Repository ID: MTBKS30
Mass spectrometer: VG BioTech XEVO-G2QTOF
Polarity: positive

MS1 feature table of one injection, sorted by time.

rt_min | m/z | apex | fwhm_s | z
11.63 | 766.510 | 2.7e2 | 12 | -
11.63 | 183.985 | 2.2e2 | 8 | -
11.63 | 289.147 | 2.1e2 | 2 | -
11.63 | 854.585 | 2.0e2 | 14 | -
11.63 | 383.179 | 1.8e2 | 3 | -
11.63 | 102.075 | 1.7e2 | 5 | -
11.63 | 524.461 | 1.5e2 | 6 | -
11.63 | 282.913 | 1.5e2 | 4 | -
11.63 | 143.126 | 1.4e2 | 16 | -
11.63 | 98.514 | 1.2e2 | 16 | -
11.64 | 110.522 | 2.4e2 | 16 | -
11.64 | 414.314 | 1.2e2 | 3 | -
11.64 | 129.066 | 1.2e2 | 20 | -
11.65 | 112.088 | 2.7e2 | 3 | -
11.65 | 809.520 | 2.0e2 | 3 | -
11.65 | 941.604 | 1.7e2 | 4 | -
11.65 | 678.480 | 1.5e2 | 7 | -
11.65 | 236.147 | 1.5e2 | 10 | -
11.65 | 138.992 | 1.4e2 | 8 | -
11.65 | 399.185 | 1.3e2 | 2 | -
11.65 | 523.855 | 1.2e2 | 3 | -
11.66 | 810.565 | 1.5e2 | 5 | -
11.66 | 109.521 | 1.1e2 | 10 | -
11.67 | 634.421 | 1.4e2 | 6 | -
11.67 | 102.093 | 1.2e2 | 3 | -
11.68 | 189.960 | 1.6e2 | 10 | -
11.68 | 235.184 | 1.2e2 | 5 | -
11.69 | 421.251 | 3.9e2 | 7 | 1
11.69 | 367.188 | 3.5e2 | 12 | -
11.69 | 146.979 | 3.2e2 | 7 | -
11.69 | 353.211 | 3.1e2 | 7 | -
11.69 | 420.325 | 1.8e2 | 10 | -
11.69 | 425.158 | 1.6e2 | 21 | -
11.69 | 385.198 | 1.2e2 | 4 | -
11.69 | 422.312 | 1.1e2 | 7 | -
11.72 | 289.143 | 3.2e2 | 6 | -
11.72 | 184.985 | 2.9e2 | 11 | -
11.72 | 413.172 | 2.8e2 | 6 | -
11.72 | 231.099 | 2.7e2 | 3 | -
11.72 | 236.141 | 2.7e2 | 4 | -
11.72 | 112.019 | 2.2e2 | 9 | -
11.72 | 109.023 | 1.8e2 | 8 | -
11.72 | 399.201 | 1.5e2 | 5 | -
11.73 | 419.313 | 4.2e2 | 7 | -
11.74 | 170.096 | 1.9e2 | 16 | -
11.74 | 181.989 | 1.4e2 | 6 | -
11.74 | 103.955 | 1.2e2 | 8 | -
11.75 | 138.996 | 2.6e2 | 3 | -
11.75 | 365.161 | 2.6e2 | 4 | -
11.75 | 233.079 | 2.1e2 | 9 | -
11.75 | 381.170 | 1.2e2 | 5 | -
11.75 | 458.269 | 1.1e2 | 11 | -
11.77 | 279.096 | 2.4e2 | 4 | -
11.77 | 182.191 | 1.6e2 | 15 | -
11.77 | 311.122 | 1.1e2 | 3 | -
11.77 | 525.232 | 1.0e2 | 5 | -
11.78 | 236.962 | 2.1e2 | 19 | -
11.78 | 638.418 | 1.9e2 | 4 | -
11.78 | 350.185 | 1.4e2 | 6 | -
11.79 | 289.138 | 3.8e2 | 15 | -
11.79 | 365.170 | 3.4e2 | 9 | -
11.79 | 353.200 | 2.0e2 | 4 | -
11.79 | 567.155 | 1.5e2 | 4 | -
11.79 | 375.202 | 1.0e2 | 4 | -
11.80 | 275.125 | 2.0e2 | 2 | -
11.80 | 337.217 | 1.6e2 | 5 | -
11.80 | 471.295 | 1.6e2 | 7 | -
11.81 | 200.992 | 2.0e2 | 8 | -
11.81 | 399.189 | 2.0e2 | 3 | -
11.82 | 349.180 | 4.3e2 | 17 | -
11.82 | 277.100 | 1.8e2 | 2 | -
11.83 | 191.962 | 2.0e2 | 15 | -
11.83 | 853.566 | 1.3e2 | 5 | -
11.86 | 236.144 | 3.3e2 | 7 | -
11.86 | 184.985 | 2.3e2 | 9 | -
11.86 | 112.017 | 2.2e2 | 18 | -
11.86 | 814.483 | 2.1e2 | 5 | -
11.86 | 181.985 | 1.8e2 | 4 | -
11.86 | 114.090 | 1.7e2 | 5 | -
11.86 | 109.521 | 1.6e2 | 5 | -
11.87 | 100.074 | 1.8e2 | 4 | -
11.87 | 281.290 | 1.7e2 | 7 | -
11.87 | 353.212 | 1.5e2 | 12 | -
11.87 | 143.122 | 1.3e2 | 4 | -
11.88 | 526.819 | 3.6e2 | 8 | 2
11.88 | 927.627 | 1.9e2 | 8 | 1
11.88 | 592.860 | 1.2e2 | 6 | -
11.88 | 235.174 | 1.1e2 | 3 | -
11.89 | 1013.700 | 1.6e2 | 5 | -
11.89 | 365.151 | 1.4e2 | 8 | -
11.89 | 1013.659 | 1.3e2 | 6 | -
11.91 | 347.180 | 2.3e2 | 16 | -
11.91 | 493.839 | 1.8e2 | 5 | -
11.92 | 515.854 | 4.2e2 | 6 | -
11.92 | 548.327 | 3.9e2 | 6 | -
11.92 | 187.126 | 2.4e2 | 9 | -
11.92 | 184.989 | 1.9e2 | 7 | -
11.93 | 537.868 | 2.3e2 | 7 | 2
11.93 | 505.308 | 1.7e2 | 10 | -
11.93 | 860.664 | 1.3e2 | 8 | -
11.93 | 566.155 | 1.1e2 | 13 | -
11.94 | 146.983 | 3.4e2 | 4 | -
11.94 | 493.845 | 2.2e2 | 7 | -
11.94 | 89.501 | 2.1e2 | 6 | -
11.94 | 226.185 | 1.3e2 | 12 | -
11.94 | 707.497 | 1.1e2 | 6 | -
11.95 | 207.158 | 1.4e2 | 9 | -
11.95 | 592.366 | 1.4e2 | 6 | -
11.95 | 150.931 | 1.0e2 | 5 | -
11.96 | 749.513 | 4.2e2 | 8 | -
11.96 | 363.151 | 2.2e2 | 4 | -
11.96 | 926.644 | 1.7e2 | 4 | -
11.96 | 772.615 | 1.6e2 | 5 | -
11.96 | 728.597 | 1.4e2 | 8 | -
11.96 | 383.184 | 1.4e2 | 5 | -
11.97 | 837.585 | 4.2e2 | 5 | 1
11.97 | 367.190 | 3.0e2 | 10 | -
11.97 | 251.188 | 1.9e2 | 27 | -
11.97 | 132.137 | 1.6e2 | 10 | -
12.00 | 226.175 | 2.4e2 | 7 | -
12.00 | 381.162 | 1.9e2 | 12 | -
12.00 | 661.489 | 1.3e2 | 5 | -
12.00 | 391.283 | 1.2e2 | 5 | -
12.01 | 183.986 | 3.6e2 | 19 | -
12.01 | 529.381 | 3.5e2 | 5 | -
12.01 | 381.171 | 1.7e2 | 4 | -
12.01 | 415.197 | 1.0e2 | 6 | -
12.02 | 617.434 | 2.5e2 | 7 | -
12.02 | 235.180 | 2.2e2 | 16 | -
12.02 | 231.102 | 1.8e2 | 8 | -
12.02 | 321.130 | 1.8e2 | 10 | -
12.02 | 109.522 | 1.1e2 | 7 | -
12.03 | 838.564 | 2.8e2 | 11 | -
12.03 | 596.513 | 1.5e2 | 5 | -
12.03 | 485.352 | 1.4e2 | 9 | -
12.03 | 485.374 | 1.3e2 | 10 | -
12.03 | 181.988 | 1.2e2 | 7 | -
12.03 | 275.127 | 1.2e2 | 5 | -
12.03 | 429.242 | 1.2e2 | 9 | -
12.03 | 122.924 | 1.1e2 | 20 | -
12.04 | 354.409 | 2.2e2 | 12 | -
12.04 | 552.484 | 1.8e2 | 7 | -
12.04 | 618.434 | 1.6e2 | 6 | -
12.04 | 223.986 | 1.2e2 | 8 | -
12.05 | 441.333 | 3.5e2 | 4 | -
12.05 | 485.362 | 2.8e2 | 7 | 1
12.05 | 705.495 | 2.1e2 | 4 | -
12.05 | 275.133 | 1.1e2 | 7 | -
12.05 | 102.089 | 1.0e2 | 8 | -
12.06 | 112.087 | 3.9e2 | 9 | -
12.06 | 138.995 | 2.7e2 | 16 | -
12.06 | 136.021 | 1.7e2 | 3 | -
12.06 | 409.158 | 1.4e2 | 14 | -
12.07 | 363.157 | 2.2e2 | 11 | -
12.08 | 236.961 | 3.3e2 | 7 | -
12.08 | 180.990 | 2.4e2 | 12 | -
12.08 | 170.094 | 1.4e2 | 12 | -
12.09 | 254.150 | 2.0e2 | 6 | -
12.09 | 185.118 | 1.2e2 | 9 | -
12.10 | 472.432 | 1.5e2 | 6 | -
12.10 | 235.135 | 1.3e2 | 4 | -
12.10 | 109.023 | 1.2e2 | 15 | -
12.14 | 279.091 | 1.1e2 | 6 | -
12.15 | 146.983 | 2.3e2 | 6 | -
12.15 | 429.247 | 1.7e2 | 4 | -
12.15 | 129.066 | 1.1e2 | 26 | -
12.16 | 353.202 | 1.3e2 | 6 | -
12.16 | 139.963 | 1.2e2 | 5 | -
12.17 | 233.075 | 2.1e2 | 5 | -
12.17 | 182.190 | 1.2e2 | 10 | -
12.17 | 102.074 | 1.1e2 | 9 | -
12.19 | 369.206 | 1.3e2 | 4 | -
12.20 | 367.190 | 3.3e2 | 21 | -
12.20 | 353.210 | 2.1e2 | 10 | -
12.20 | 236.966 | 2.0e2 | 12 | -
12.20 | 183.981 | 1.8e2 | 4 | -
12.20 | 383.181 | 1.2e2 | 3 | -
12.20 | 110.521 | 4.3e2 | 15 | -
12.20 | 351.192 | 2.8e2 | 22 | -
12.20 | 183.992 | 1.7e2 | 6 | -
12.20 | 338.340 | 1.4e2 | 5 | -
12.20 | 226.183 | 1.2e2 | 2 | -
12.20 | 142.096 | 1.2e2 | 11 | -
12.20 | 281.247 | 1.1e2 | 7 | -
12.22 | 158.120 | 3.3e2 | 5 | -
12.23 | 336.206 | 1.5e2 | 8 | -
12.23 | 198.149 | 1.5e2 | 8 | -
12.23 | 189.957 | 1.5e2 | 8 | -
12.23 | 275.122 | 1.2e2 | 8 | -
12.23 | 565.152 | 2.2e2 | 25 | -
12.27 | 337.216 | 1.6e2 | 8 | -
12.28 | 191.961 | 1.2e2 | 11 | -
12.29 | 130.160 | 3.0e2 | 7 | -
12.30 | 202.179 | 4.2e2 | 2 | -
12.30 | 289.138 | 4.1e2 | 10 | -
12.30 | 236.963 | 2.8e2 | 7 | -
12.30 | 231.096 | 1.5e2 | 6 | -
12.30 | 189.961 | 1.5e2 | 7 | -
12.30 | 207.160 | 1.2e2 | 9 | -
12.30 | 282.917 | 1.1e2 | 4 | -
